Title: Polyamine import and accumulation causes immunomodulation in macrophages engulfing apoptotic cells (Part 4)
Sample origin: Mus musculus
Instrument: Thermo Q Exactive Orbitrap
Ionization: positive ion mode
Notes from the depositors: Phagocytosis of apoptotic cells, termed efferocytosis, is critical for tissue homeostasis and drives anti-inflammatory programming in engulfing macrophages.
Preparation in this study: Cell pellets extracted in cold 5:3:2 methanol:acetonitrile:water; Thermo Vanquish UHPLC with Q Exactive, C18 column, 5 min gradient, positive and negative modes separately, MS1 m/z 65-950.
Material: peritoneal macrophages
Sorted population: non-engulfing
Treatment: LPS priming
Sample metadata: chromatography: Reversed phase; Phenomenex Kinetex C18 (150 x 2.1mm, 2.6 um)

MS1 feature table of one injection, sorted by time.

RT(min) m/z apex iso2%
0.57 115.017 1.2e6 -
0.57 77.999 1.1e6 -
0.57 138.995 9.4e5 -
0.57 99.013 8.7e5 -
0.57 200.995 8.2e5 -
0.57 224.011 7.7e5 -
0.57 235.000 7.6e5 -
0.57 114.964 7.3e5 -
0.57 157.974 7.2e5 -
0.57 213.982 6.6e5 -
0.57 102.533 6.6e5 -
0.57 196.016 6.1e5 -
0.57 181.988 5.7e5 -
0.57 155.990 5.3e5 -
0.57 116.037 5.1e5 -
0.57 87.005 5.1e5 -
0.57 289.925 4.8e5 -
0.57 212.011 4.4e5 -
0.57 305.899 3.5e5 -
0.57 318.886 3.4e5 -
0.57 99.011 3.4e5 -
0.57 188.000 3.3e5 -
0.57 90.009 3.3e5 -
0.57 218.033 3.2e5 -
0.57 88.510 3.2e5 -
0.57 103.510 3.1e5 -
0.57 276.026 3.0e5 -
0.57 302.913 3.0e5 -
0.57 101.528 2.9e5 -
0.57 250.972 2.8e5 -
0.57 417.845 2.6e5 -
0.57 163.491 2.5e5 -
0.57 96.961 2.5e5 -
0.57 201.990 2.4e5 -
0.57 107.518 2.4e5 -
0.57 177.979 2.3e5 -
0.57 170.961 2.2e5 -
0.57 132.975 2.2e5 -
0.57 151.937 2.1e5 -
0.57 276.896 2.1e5 -
0.57 396.902 1.9e5 -
0.57 197.000 1.9e5 -
0.57 285.893 1.8e5 -
0.57 154.485 1.8e5 -
0.57 147.989 1.7e5 -
0.57 119.025 1.6e5 -
0.57 339.903 1.6e5 -
0.57 155.987 1.5e5 -
0.57 322.936 1.5e5 -
0.57 224.995 1.4e5 -
0.57 190.966 1.4e5 -
0.57 130.977 1.3e5 -
0.57 105.520 1.2e5 -
0.57 199.975 1.2e5 -
0.57 234.956 1.1e5 -
0.57 135.530 1.1e5 -
0.57 267.042 1.0e5 -
0.58 177.007 1.3e6 -
0.58 343.144 1.2e6 -
0.58 328.914 1.1e6 -
0.58 312.942 1.1e6 -
0.58 139.963 1.1e6 -
0.58 84.960 8.9e5 -
0.58 107.031 8.8e5 -
0.58 129.979 8.4e5 -
0.58 104.031 8.2e5 -
0.58 208.039 8.1e5 -
0.58 185.023 7.6e5 -
0.58 192.979 7.6e5 -
0.58 102.971 7.1e5 -
0.58 92.523 6.2e5 -
0.58 109.522 6.2e5 -
0.58 255.944 6.1e5 -
0.58 149.940 5.8e5 -
0.58 162.007 5.1e5 -
0.58 68.994 4.6e5 -
0.58 72.938 4.5e5 -
0.58 171.005 4.5e5 -
0.58 142.959 3.3e5 -
0.58 112.967 3.2e5 -
0.58 82.023 3.1e5 -
0.58 95.524 3.1e5 -
0.58 153.993 3.0e5 -
0.58 248.900 2.9e5 -
0.58 107.529 2.9e5 -
0.58 183.985 2.6e5 -
0.58 230.889 2.5e5 -
0.58 103.032 2.4e5 -
0.58 119.037 2.3e5 -
0.58 100.932 2.3e5 -
0.58 146.030 2.3e5 -
0.58 118.943 2.2e5 -
0.58 91.524 2.2e5 -
0.58 380.929 2.1e5 -
0.58 140.962 2.1e5 -
0.58 104.529 2.0e5 -
0.58 79.520 2.0e5 -
0.58 215.979 1.9e5 -
0.58 117.028 1.7e5 -
0.58 186.018 1.7e5 -
0.58 109.524 1.7e5 -
0.58 205.437 1.6e5 -
0.58 202.974 1.6e5 -
0.58 296.964 1.6e5 -
0.58 113.007 1.5e5 -
0.58 120.015 1.5e5 -
0.58 100.030 1.4e5 -
0.58 180.044 1.4e5 -
0.58 273.954 1.4e5 -
0.58 169.990 1.4e5 -
0.58 157.028 1.3e5 -
0.58 269.920 1.3e5 -
0.58 127.544 1.2e5 -
0.58 183.981 1.1e5 -
0.58 218.984 8.9e4 -
0.58 214.917 8.2e4 -
0.58 188.978 7.9e4 -
0.58 120.981 5.6e5 -
0.58 104.524 1.9e5 -
0.58 196.039 1.9e5 -
0.58 253.010 1.8e5 -
0.58 232.927 1.6e5 -
0.58 201.018 1.6e5 -
0.58 257.976 1.6e5 -
0.58 114.498 1.3e5 -
0.58 168.010 1.3e5 -
0.58 95.546 1.1e5 -
0.59 95.044 1.3e6 -
0.59 94.546 9.8e5 -
0.59 141.051 8.9e5 -
0.59 100.025 8.7e5 -
0.59 83.537 8.0e5 -
0.59 152.036 7.4e5 -
0.59 73.532 6.1e5 -
0.59 94.547 6.1e5 -
0.59 164.067 6.0e5 -
0.59 124.041 5.5e5 -
0.59 82.014 3.9e5 -
0.59 117.139 3.3e5 -
0.59 91.543 3.2e5 -
0.59 118.035 2.7e5 -
0.59 169.046 2.7e5 -
0.59 161.029 2.2e5 -
0.59 239.966 2.1e5 -
0.59 192.062 2.0e5 -
0.59 296.970 1.9e5 -
0.59 280.992 1.8e5 -
0.59 307.652 1.2e5 -
0.59 147.113 2.4e5 -
0.59 298.876 2.0e5 -
0.59 103.038 1.1e5 -
0.60 236.906 1.2e6 -
0.60 204.957 8.7e5 -
0.60 209.946 4.4e5 -
0.60 418.878 4.2e5 -
0.60 282.904 4.2e5 -
0.60 261.960 2.8e5 -
0.60 103.123 1.7e5 -
0.60 143.011 1.2e5 -
0.60 111.541 1.1e6 -
0.60 170.957 1.0e6 -
0.60 272.944 1.0e6 -
0.60 372.881 1.0e6 -
0.60 440.868 8.6e5 -
0.60 129.139 8.5e5 -
0.60 203.223 8.3e5 -
0.60 100.033 7.6e5 -
0.60 132.987 7.1e5 -
0.60 340.931 5.9e5 -
0.60 508.856 5.5e5 -
0.60 408.918 4.9e5 -
0.60 576.843 4.6e5 -
0.60 95.061 2.6e5 -
0.60 270.977 2.5e5 -
0.60 120.987 2.5e5 -
0.60 161.018 2.2e5 -
0.60 173.078 2.2e5 -
0.60 134.069 2.1e5 -
0.60 133.097 1.0e5 -
0.61 764.832 1.1e6 -
0.61 699.853 1.0e6 -
0.61 733.847 1.0e6 -
0.61 665.860 9.7e5 -
0.61 631.866 9.1e5 -
0.61 767.841 8.5e5 -
0.61 832.819 8.4e5 -
0.61 801.834 8.2e5 -
0.61 835.828 6.6e5 -
0.61 900.807 6.1e5 -
0.61 139.048 5.6e5 -
0.61 174.196 5.5e5 -
0.61 903.815 5.1e5 -
0.61 741.833 4.7e5 -
0.61 869.822 4.7e5 -
0.61 775.827 4.4e5 -
0.61 707.839 4.0e5 -
0.61 673.847 3.9e5 -
0.61 563.879 3.6e5 -
0.61 108.537 3.3e5 -
0.61 639.852 3.0e5 -
0.61 712.818 3.0e5 -
0.61 113.036 2.6e5 -
0.61 129.052 2.2e5 -
0.61 111.538 1.7e5 -
0.62 703.363 1.4e6 -
0.62 854.810 1.3e6 -
0.62 124.037 1.2e6 -
0.62 70.541 1.1e6 -
0.62 601.382 1.1e6 -
0.62 135.053 1.1e6 -
0.62 78.095 1.0e6 -
0.62 532.893 1.0e6 -
0.62 180.063 9.9e5 -
0.62 922.798 7.4e5 -
0.62 574.874 6.9e5 -
0.62 140.068 5.2e5 -
0.62 167.042 3.5e5 -
0.62 843.815 3.3e5 -
0.62 70.540 2.1e5 -
0.62 167.067 1.6e5 -
0.62 82.027 1.1e6 -
0.62 188.212 9.3e5 -
0.62 833.821 8.4e5 -
0.62 258.899 7.7e5 -
0.62 65.020 6.6e5 -
0.62 901.809 5.8e5 -
0.62 160.968 5.4e5 -
0.62 448.884 4.3e5 -
0.62 108.949 4.2e5 -
0.62 154.047 3.3e5 -
0.62 182.079 2.8e5 -
0.62 125.032 2.7e5 -
0.62 196.094 2.5e5 -
0.62 201.088 2.4e5 -
0.62 138.052 2.1e5 -
0.63 762.818 1.3e6 -
0.63 278.922 9.1e5 -
0.63 115.037 6.8e5 -
0.63 562.826 6.2e5 -
0.63 122.925 5.8e5 -
0.63 248.891 4.3e5 -
0.63 79.990 3.7e5 -
0.63 166.047 3.3e5 -
0.63 193.131 3.1e5 -
0.63 140.032 2.8e5 -
0.63 370.868 1.0e6 -
0.63 426.850 9.5e5 -
0.63 106.038 2.6e5 -
0.63 189.159 2.6e5 -
0.64 278.875 1.3e6 -
0.64 244.870 9.4e5 -
0.64 268.893 5.8e5 -
0.64 302.828 4.6e5 -
0.64 246.867 3.2e5 -
0.64 304.825 3.0e5 -
0.64 338.784 1.2e6 -
0.64 283.069 1.1e6 -
0.64 438.727 1.0e6 -
0.64 135.003 6.9e5 -
0.64 114.893 6.2e5 -
0.64 123.972 5.9e5 -
0.64 202.191 4.5e5 -
0.64 100.917 3.3e5 -
0.64 179.933 3.1e5 -
0.64 78.032 2.9e5 -
0.65 142.901 1.4e6 -
0.65 154.880 1.1e6 -
0.65 156.877 6.4e5 -
0.65 288.768 2.5e5 -
0.65 260.814 1.4e6 -
0.65 499.032 1.3e6 -
0.65 376.731 1.3e6 -
0.65 388.711 1.3e6 -
0.65 330.752 1.2e6 -
0.65 552.800 1.2e6 -
0.65 322.963 1.1e6 -
0.65 390.708 1.1e6 -
0.65 428.698 1.1e6 -
0.65 554.797 9.6e5 -
0.65 434.886 9.0e5 -
0.65 150.112 8.9e5 -
0.65 492.648 8.6e5 -
0.65 129.102 8.4e5 -
0.65 610.759 8.4e5 -
0.65 446.669 8.0e5 -
0.65 448.666 7.8e5 -
0.65 501.029 7.6e5 -
0.65 386.714 7.6e5 -
0.65 328.755 7.4e5 -
0.65 612.756 7.3e5 -
0.65 394.898 7.2e5 -
0.65 498.835 6.9e5 -
0.65 670.714 6.5e5 -
0.65 392.901 6.4e5 -
0.65 550.803 6.2e5 -
0.65 510.816 6.0e5 -
0.65 668.717 5.7e5 -
0.65 782.441 5.4e5 -
0.65 336.940 5.3e5 -
0.65 614.753 4.9e5 -
0.65 512.813 4.9e5 -
0.65 606.568 4.6e5 -
0.65 780.444 4.5e5 -
0.65 148.060 4.4e5 -
0.65 784.437 4.2e5 -
0.65 392.705 4.1e5 -
0.65 450.664 3.9e5 -
0.65 672.711 3.9e5 -
0.65 556.794 3.9e5 -
0.65 844.590 3.8e5 -
0.65 508.819 3.5e5 -
0.65 444.672 3.4e5 -
0.65 608.762 3.2e5 -
0.65 604.571 2.9e5 -
0.65 518.868 2.6e5 -
0.65 726.676 2.4e5 -
0.65 520.865 2.4e5 -
0.65 786.434 2.3e5 -
0.65 570.771 2.2e5 -
0.65 666.720 2.2e5 -
0.65 730.669 2.0e5 -
0.65 686.688 2.0e5 -
0.65 800.410 1.9e5 -
0.66 434.690 1.2e6 -
0.66 438.928 9.6e5 -
0.66 131.118 6.8e5 -
0.66 440.924 6.7e5 -
0.66 556.842 6.4e5 -
0.66 198.097 6.3e5 -
0.66 550.607 5.9e5 -
0.66 496.886 5.4e5 -
0.66 498.883 5.4e5 -
0.66 554.845 4.6e5 -
0.66 450.711 2.8e5 -
0.66 777.485 2.7e5 -
0.66 614.800 2.5e5 -
0.66 636.782 2.4e5 -
0.66 145.049 2.2e5 -
0.66 500.880 2.0e5 -
0.66 502.631 2.0e5 -
0.66 127.039 1.7e5 -
0.66 846.437 1.6e5 -
0.66 568.578 1.1e5 -
0.66 610.562 2.1e5 -
0.67 134.118 1.0e6 -
0.67 546.612 6.8e5 -
0.67 146.117 6.5e5 -
0.67 486.657 5.0e5 -
0.67 160.133 4.1e5 -
0.67 490.651 1.2e6 -
0.67 121.040 1.1e6 -
0.67 488.654 1.1e6 -
0.67 238.862 9.9e5 -
0.67 396.763 9.3e5 -
0.67 173.078 7.1e5 -
0.67 86.097 6.1e5 -
0.67 129.052 5.9e5 -
0.67 120.966 5.6e5 -
0.67 208.133 5.6e5 -
0.67 222.112 5.3e5 -
0.67 516.675 5.1e5 -
0.67 506.625 4.7e5 -
0.67 123.081 4.1e5 -
0.67 89.072 3.9e5 -
0.67 572.636 3.9e5 -
0.67 334.794 3.6e5 -
0.67 414.734 3.3e5 -
0.67 378.728 3.2e5 -
0.67 332.797 3.2e5 -
0.67 460.713 3.1e5 -
0.67 112.051 3.0e5 -
0.67 148.043 2.9e5 -
0.67 630.595 2.4e5 -
0.67 157.097 2.3e5 -
0.67 518.672 2.1e5 -
0.67 158.154 2.1e5 -
0.67 532.648 1.9e5 -
0.67 123.044 1.8e5 -
0.67 688.554 1.7e5 -
0.67 320.770 1.6e5 -
0.67 588.610 1.4e5 -
0.67 141.066 1.3e5 -
0.67 172.152 1.1e5 -
0.68 153.139 1.1e6 -
0.68 318.773 1.1e6 -
0.68 434.737 9.3e5 -
0.68 296.820 8.1e5 -
0.68 454.722 7.4e5 -
0.68 432.740 6.9e5 -
0.68 436.734 6.2e5 -
0.68 274.838 6.1e5 -
0.68 298.817 5.4e5 -
0.68 158.964 5.0e5 -
0.68 378.775 4.9e5 -
0.68 354.779 4.5e5 -
0.68 512.681 4.3e5 -
0.68 574.633 3.8e5 -
0.68 472.693 3.4e5 -
0.68 474.690 2.9e5 -
0.68 530.652 2.8e5 -
